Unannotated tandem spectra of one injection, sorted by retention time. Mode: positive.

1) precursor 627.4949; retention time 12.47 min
dominant (50-100%)	627.496
major (15-50%)	616.468
minor (4-15%)	145.064	149.131	202.118	223.210	232.131	338.171	345.244	350.170	366.201	617.474	625.474
trace (0-4%)	106.051	163.153	183.104	189.083	219.226	280.272	326.268	336.165	353.199	391.333	395.291	414.312	610.508	617.512	625.401

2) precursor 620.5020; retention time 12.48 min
dominant (50-100%)	620.503
major (15-50%)	604.472	605.474
minor (4-15%)	202.123	323.259	576.438
trace (0-4%)	99.079	101.071	188.108	203.132	216.140	217.143	255.115	277.215	294.116	296.137	548.441	560.453	573.357	573.530	581.386	590.450	591.458	617.488	617.902	618.442	618.487	618.557

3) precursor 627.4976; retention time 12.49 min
dominant (50-100%)	627.498
major (15-50%)	616.465
minor (4-15%)	109.099	145.061	151.073	202.119	232.129	266.246	278.229	280.268	345.238	350.175	617.473	624.419	624.478	625.523
trace (0-4%)	181.118	223.202	251.239	252.235	280.221	295.159	321.148	338.177	339.182	366.205	446.306	625.475

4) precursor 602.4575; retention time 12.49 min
dominant (50-100%)	602.459
minor (4-15%)	175.112	204.099	277.215	307.109	321.138	323.150	323.258	348.160	391.219	404.220	432.253	474.302	475.306	530.359	544.382	599.451	600.472
trace (0-4%)	123.118	124.090	135.118	263.235	263.912	310.145	349.162	502.331	517.308	517.356

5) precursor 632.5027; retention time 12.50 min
dominant (50-100%)	632.504
major (15-50%)	616.470	617.478
minor (4-15%)	151.077	164.070	202.120	283.116	323.145	338.174	349.180	350.172	353.201	366.208	618.490	629.515	630.493
trace (0-4%)	87.041	99.083	163.077	191.110	305.139	322.142	334.177	336.163	339.171	367.210	588.446	629.380

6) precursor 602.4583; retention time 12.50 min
dominant (50-100%)	602.456
minor (4-15%)	175.109	204.097	277.221	322.144	323.152	323.260	334.146	348.160	362.177	390.210	446.265	447.273	474.306	475.306	502.329	516.347	517.361	572.409
trace (0-4%)	135.081	142.937	151.076	173.089	213.010	400.759	461.285	544.375	588.433

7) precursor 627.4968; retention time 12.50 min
dominant (50-100%)	627.495
major (15-50%)	616.471
minor (4-15%)	338.174	345.249	624.516	625.488
trace (0-4%)	85.102	135.079	135.113	157.098	190.100	197.078	216.137	227.126	293.225	299.059	309.273	323.256	324.263	325.264	350.180	351.182	366.207	395.289	611.490	617.464	624.460	625.419

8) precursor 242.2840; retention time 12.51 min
dominant (50-100%)	242.286
minor (4-15%)	119.084	133.969	163.144	177.061	182.100	199.223	201.977

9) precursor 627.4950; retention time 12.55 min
dominant (50-100%)	616.470	627.496
major (15-50%)	237.221	338.178	609.484	624.463	625.471
minor (4-15%)	123.114	145.069	157.123	189.096	201.813	266.246	280.228	291.228	294.243	306.140	331.279	336.157	349.172	381.274	522.463	610.471	617.484	617.520	624.354	625.326	625.397

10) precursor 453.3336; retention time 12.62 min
dominant (50-100%)	453.333
minor (4-15%)	163.113	187.035	188.041	214.123	451.318
trace (0-4%)	137.131	174.956	184.074	189.056	199.069	203.177	205.085	231.104	233.221	239.090	264.140	267.078	335.324	391.207	396.310	398.356	406.225	414.337	417.410	437.373	450.345	451.117

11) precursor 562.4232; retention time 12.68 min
dominant (50-100%)	562.427
minor (4-15%)	186.091	239.128	267.121	280.129	295.116	296.123	308.130	364.194	406.235	448.284	490.328	519.407	548.412	559.376	559.480	559.516	560.391
trace (0-4%)	135.900	153.085	309.133	350.172	407.245	420.249	476.316	491.334	504.349	559.434

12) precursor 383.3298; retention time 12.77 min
dominant (50-100%)	383.333
minor (4-15%)	79.052	93.070	96.059	100.074	106.064	109.060	135.116	145.041	147.085	162.096	163.110	163.144	174.140	177.126	210.922	215.052	233.968	266.260	281.228	301.296	321.134	324.215	326.295	338.336	339.340	340.358	381.320

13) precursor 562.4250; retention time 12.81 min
dominant (50-100%)	562.424
minor (4-15%)	264.270	293.113	294.109	295.115	308.129	364.193	378.206	392.224	406.238	420.253	542.486	559.372	560.385
trace (0-4%)	188.110	265.273	280.092	309.129	322.152	336.160	393.227	407.245	435.283	462.299	476.322	518.365	546.406	547.401

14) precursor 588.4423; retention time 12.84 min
dominant (50-100%)	588.441
major (15-50%)	308.129
minor (4-15%)	188.108	202.122	208.121	278.119	294.114	295.116	309.128	331.854	336.159	364.193	392.223	406.247	420.260	530.363	531.370	573.419	574.426	578.488	586.532	586.600
trace (0-4%)	161.909	222.227	266.116	322.132	350.167	586.444

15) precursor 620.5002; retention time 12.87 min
dominant (50-100%)	617.475	618.476	620.508
major (15-50%)	202.121	600.438	604.470	605.476
minor (4-15%)	145.085	174.087	197.231	255.257	268.289	278.120	305.140	307.264	321.139	322.143	351.969	352.194	576.451	601.443	602.446	606.432	606.483	617.538	618.308	618.405	618.534

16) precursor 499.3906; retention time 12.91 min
dominant (50-100%)	431.350
major (15-50%)	167.069	432.360
minor (4-15%)	135.082	151.076	160.077	165.056	165.088	168.076	181.084	193.088	195.110	203.105	207.107	216.141	218.049	218.216	222.126	232.130	309.169	360.154	403.359	413.337	451.289	455.340	496.349	497.346	499.396

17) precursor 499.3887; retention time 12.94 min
dominant (50-100%)	431.349
major (15-50%)	167.070	432.355
minor (4-15%)	85.101	109.103	151.072	153.056	175.073	181.088	187.036	188.040	189.042	207.097	216.138	221.116	234.149	291.306	433.355	455.344	456.345
trace (0-4%)	99.119	103.918	137.059	173.014	188.087	396.394	403.352	497.280

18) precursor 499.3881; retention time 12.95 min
dominant (50-100%)	431.354
major (15-50%)	167.072	432.354
minor (4-15%)	125.131	151.150	166.105	166.996	171.013	175.106	179.071	179.176	187.038	193.086	201.117	207.100	216.139	261.120	287.223	310.142	325.159	399.243	401.255	402.969	455.342	464.442	496.377	497.268	497.412

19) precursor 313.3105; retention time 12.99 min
dominant (50-100%)	285.276	313.312
major (15-50%)	126.139	270.280	286.278	288.708	294.319
minor (4-15%)	109.096	114.059	120.954	121.103	123.118	125.130	133.097	139.112	157.956	187.173	189.158	191.084	201.177	205.187	217.050	240.143	253.133	279.239	311.142	311.166	311.307

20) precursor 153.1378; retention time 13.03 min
dominant (50-100%)	153.137
minor (4-15%)	124.111	142.962
trace (0-4%)	134.094

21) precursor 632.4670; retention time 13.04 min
dominant (50-100%)	632.467
major (15-50%)	149.094	604.471
minor (4-15%)	165.092	176.070	189.125	429.375	430.377	605.476
trace (0-4%)	150.097	160.075	163.114	174.097	177.076	177.087	190.085	191.109	204.114	205.121	232.130	322.270	338.175	414.391	589.452	606.480	616.483	617.473	629.512

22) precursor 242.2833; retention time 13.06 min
dominant (50-100%)	242.282
minor (4-15%)	85.102	97.102	109.099	125.129	133.973	160.910	202.087	216.133	225.181	230.872	233.893	240.137

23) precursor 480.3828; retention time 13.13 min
dominant (50-100%)	218.154
major (15-50%)	480.383
minor (4-15%)	174.091	202.123	219.155
trace (0-4%)	107.086	134.063	162.091	173.119	175.098	176.111	188.106	189.109	189.169	190.125	203.129	424.317	425.778	463.449	478.364

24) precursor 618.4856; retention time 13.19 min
dominant (50-100%)	618.488
minor (4-15%)	202.124	308.123	352.188	602.459	603.463	604.477	616.479
trace (0-4%)	83.084	191.110	203.128	281.125	296.128	310.150	322.148	324.167	335.161	336.156	337.275	339.188	348.198	353.192	574.425	600.434	605.472	615.423	615.493	615.540

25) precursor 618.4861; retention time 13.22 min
dominant (50-100%)	618.487
major (15-50%)	602.462
minor (4-15%)	202.124	308.129	324.156	574.427	600.454	601.434	603.468	604.468	615.486	615.532	616.476
trace (0-4%)	137.060	161.094	216.142	279.236	294.116	309.130	310.140	334.163	335.161	339.293	340.188	348.196	352.191	590.444	616.532

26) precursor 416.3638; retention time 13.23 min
dominant (50-100%)	151.075	416.365
major (15-50%)	150.067	191.107
minor (4-15%)	123.080	152.080	177.092	205.123
trace (0-4%)	81.069	97.103	107.046	111.115	122.073	124.086	137.062	149.098	152.060	162.069	163.074	163.109	164.082	165.094	166.092	178.095	187.111	192.112	201.126	397.383

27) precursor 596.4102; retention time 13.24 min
dominant (50-100%)	204.102	596.410
major (15-50%)	323.150	348.158	512.316
minor (4-15%)	205.106	310.312	322.146	324.159	334.143	378.198	444.255	445.265	513.324	593.489
trace (0-4%)	147.117	175.112	187.094	188.106	189.074	309.331	376.189	377.197	390.208	511.294	513.282	593.599	594.492

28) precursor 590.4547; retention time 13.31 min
dominant (50-100%)	590.456
major (15-50%)	202.121
minor (4-15%)	217.146	310.310	546.392	574.425	575.429
trace (0-4%)	95.083	173.082	174.091	188.104	189.114	216.138	311.305	322.138	327.336	364.184	504.386	547.400	548.412	560.413	573.518	574.352	576.422	577.442	587.504	587.562	588.560

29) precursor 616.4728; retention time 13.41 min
dominant (50-100%)	616.472
minor (4-15%)	149.096	204.099	337.167	362.176
trace (0-4%)	165.090	174.089	187.100	188.108	189.126	201.117	216.139	217.144	335.152	336.160	338.169	348.161	376.187	390.207	418.234	427.357	460.281	488.316	516.341	530.358	558.400	601.440	602.460

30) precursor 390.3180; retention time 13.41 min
dominant (50-100%)	106.064
minor (4-15%)	84.044	107.071	110.033	133.100	145.097	151.101	165.091	180.044	217.109	260.245	264.050	303.155	355.263	374.267	375.286	388.111	388.208	388.304	390.318
trace (0-4%)	147.080	162.999	203.131	227.036	246.148	337.256	338.273	388.155

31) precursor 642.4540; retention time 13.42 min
dominant (50-100%)	624.442	642.453
major (15-50%)	248.127	625.444
minor (4-15%)	135.082	174.092	175.100	188.068	202.119	228.131	231.940	235.135	249.131	254.957	349.160	350.172	376.199	390.204	404.223	423.176	474.292	540.361	626.443	627.465	639.534	640.429	640.613	640.920

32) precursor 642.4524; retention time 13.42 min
dominant (50-100%)	624.439	642.450
major (15-50%)	248.128	376.191	625.444
minor (4-15%)	202.125	230.120	249.131	254.958	350.177	377.189	390.207	418.236	540.340	626.441	640.471
trace (0-4%)	174.092	205.111	215.131	232.134	337.156	349.169	362.173	391.211	404.221	639.430	639.501	640.429

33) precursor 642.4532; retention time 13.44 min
dominant (50-100%)	624.441	642.452
major (15-50%)	248.130	625.443
minor (4-15%)	349.165	362.170	364.194	390.205	418.237	473.286	540.345	626.444	639.447	639.541	640.420	640.468
trace (0-4%)	117.090	173.089	174.090	202.123	230.113	335.147	350.170	351.180	365.206	376.180	377.196	404.222

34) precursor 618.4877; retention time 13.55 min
dominant (50-100%)	201.114	216.138	217.144	616.474	618.488
major (15-50%)	202.120
minor (4-15%)	172.076	173.083	186.092	188.106	204.103	218.148	348.158	460.276	530.364	562.423	615.484	615.577
trace (0-4%)	149.098	187.098	189.115	336.158	337.166	338.168	446.265	600.451	603.454	616.579

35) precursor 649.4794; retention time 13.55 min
dominant (50-100%)	647.444	649.475
major (15-50%)	236.944	334.141	342.229	349.174	369.271	468.350	523.237	525.231	591.347	592.526	597.500	606.505	632.507	633.498	634.477	646.443	646.515	647.527
minor (4-15%)	117.958	165.096	265.252	282.203	339.181	364.201	571.446	645.508

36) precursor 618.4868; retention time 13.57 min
dominant (50-100%)	201.115	216.138	217.145
major (15-50%)	202.122	616.470	618.488
minor (4-15%)	172.073	173.082	188.106	337.162	600.449	601.452	604.466
trace (0-4%)	174.086	175.130	186.093	187.096	204.102	218.145	324.161	336.158	340.191	401.334	488.315	530.365	602.450	605.474	615.582

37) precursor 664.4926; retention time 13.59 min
dominant (50-100%)	202.122	664.502
major (15-50%)	203.131	311.155	383.137	439.206	495.250	523.476	551.323	552.334	607.396	646.483	662.479	662.537
minor (4-15%)	161.134	219.176	250.253	262.250	284.121	300.288	307.260	338.173	496.266	647.483	648.462	661.448	661.495	661.531

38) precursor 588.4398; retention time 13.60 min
dominant (50-100%)	177.055	588.439
minor (4-15%)	109.102	117.035	145.029	262.125	278.114	280.133	292.135	294.108	307.121	308.129	309.132	310.309	320.157	327.336	334.142	334.313	364.201	377.188	418.378	420.254	446.267	488.314	502.337	575.439	576.435	577.434

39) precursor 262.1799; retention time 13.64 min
dominant (50-100%)	262.177
minor (4-15%)	131.087	133.056	149.061	161.103	206.116	219.128	256.890	260.228

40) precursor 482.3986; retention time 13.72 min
dominant (50-100%)	218.154
major (15-50%)	219.156	482.399
minor (4-15%)	95.084	174.093	202.122	203.127
trace (0-4%)	80.059	85.102	87.043	148.077	157.057	161.084	162.094	175.097	176.105	188.106	189.109	190.121	201.129	217.129	426.332	436.864	463.474	470.862	479.424	479.475	480.511

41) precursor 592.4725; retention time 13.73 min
dominant (50-100%)	590.475	592.472
major (15-50%)	576.442
minor (4-15%)	174.092	202.121	310.309	548.414	549.410	577.449	589.453
trace (0-4%)	142.939	188.110	203.124	217.142	284.295	293.117	294.278	308.128	348.246	378.214	429.247	532.425	564.428	574.434	575.424	578.442	589.387	589.507

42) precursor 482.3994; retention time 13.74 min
dominant (50-100%)	218.154
major (15-50%)	482.398
minor (4-15%)	190.123	202.121	219.160
trace (0-4%)	87.044	99.877	109.101	121.024	136.121	143.133	148.073	150.180	158.097	162.088	173.106	174.092	176.070	188.105	189.113	209.081	215.889	239.245	323.141	339.311	463.472	477.017	480.375

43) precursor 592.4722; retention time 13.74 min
dominant (50-100%)	590.476	592.471
major (15-50%)	576.440
minor (4-15%)	202.122	310.309	548.411	577.438
trace (0-4%)	173.091	174.089	203.129	217.149	230.152	241.177	242.191	295.280	308.306	311.311	348.255	448.274	532.418	549.412	563.424	574.422	578.452	589.385	589.458	589.508	589.545

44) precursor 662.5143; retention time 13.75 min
dominant (50-100%)	248.129	644.504	662.510
major (15-50%)	149.095	249.130	645.515	659.520
minor (4-15%)	159.119	174.091	181.124	202.120	203.128	219.170	244.135	327.063	378.212	380.185	383.140	433.283	495.263	551.337	576.443	608.404	630.486	646.493	647.484	648.670	660.519

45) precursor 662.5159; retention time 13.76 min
dominant (50-100%)	248.128	644.496	662.513
major (15-50%)	149.095	202.121	249.133	645.498	659.525	660.527
minor (4-15%)	83.086	165.090	174.089	190.083	221.135	229.148	230.115	251.049	289.252	323.149	378.200	439.202	440.216	495.258	551.324	608.395	615.461	646.485	647.601

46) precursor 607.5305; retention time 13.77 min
dominant (50-100%)	281.249	604.464	607.538
major (15-50%)	83.083	129.089	158.127	182.075	183.138	188.102	193.161	263.164	263.234	266.285	299.254	309.273	312.935	324.130	368.366	489.426	531.389	578.463	579.456	589.435	604.367	604.594	605.394	605.441	605.521

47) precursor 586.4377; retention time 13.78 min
dominant (50-100%)	474.312	586.439
major (15-50%)	362.189	418.249	475.314	530.373	584.564
minor (4-15%)	250.062	298.311	306.123	363.191	419.255	427.247	531.377	566.553	576.436
trace (0-4%)	81.072	97.098	230.094	280.296	428.254	476.350	532.374	548.545	567.559	568.494	583.557	584.471

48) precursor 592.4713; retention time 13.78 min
dominant (50-100%)	592.471
major (15-50%)	576.440	590.473
minor (4-15%)	202.122	548.408	577.447
trace (0-4%)	81.069	142.939	174.090	186.092	188.106	214.120	216.140	217.141	230.154	241.188	308.128	449.392	490.437	511.280	532.415	533.408	549.412	563.426	564.438	578.450	589.420	590.394

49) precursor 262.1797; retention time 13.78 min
dominant (50-100%)	262.178
minor (4-15%)	121.065	133.067	151.095	161.100	177.123	189.088	190.092	201.041	206.053	206.119	227.148
trace (0-4%)	216.139	230.033

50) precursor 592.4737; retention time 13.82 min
dominant (50-100%)	592.474
major (15-50%)	576.439	590.470
minor (4-15%)	142.939	202.123	217.145	548.429	577.444	589.449
trace (0-4%)	111.988	121.100	165.167	174.091	188.105	189.114	201.114	310.313	322.150	327.339	403.360	511.280	532.426	549.418	563.426	573.524	578.448	590.348	590.551

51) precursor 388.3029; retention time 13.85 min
dominant (50-100%)	388.303
minor (4-15%)	158.101	341.182	386.262
trace (0-4%)	103.041	117.066	129.866	149.094	164.054	166.075	169.080	177.055	180.076	180.109	189.094	223.989	283.142	327.139	329.199

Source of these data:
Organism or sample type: Mus musculus
Acquired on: maXis
Health: autism spectrum disorder model
Data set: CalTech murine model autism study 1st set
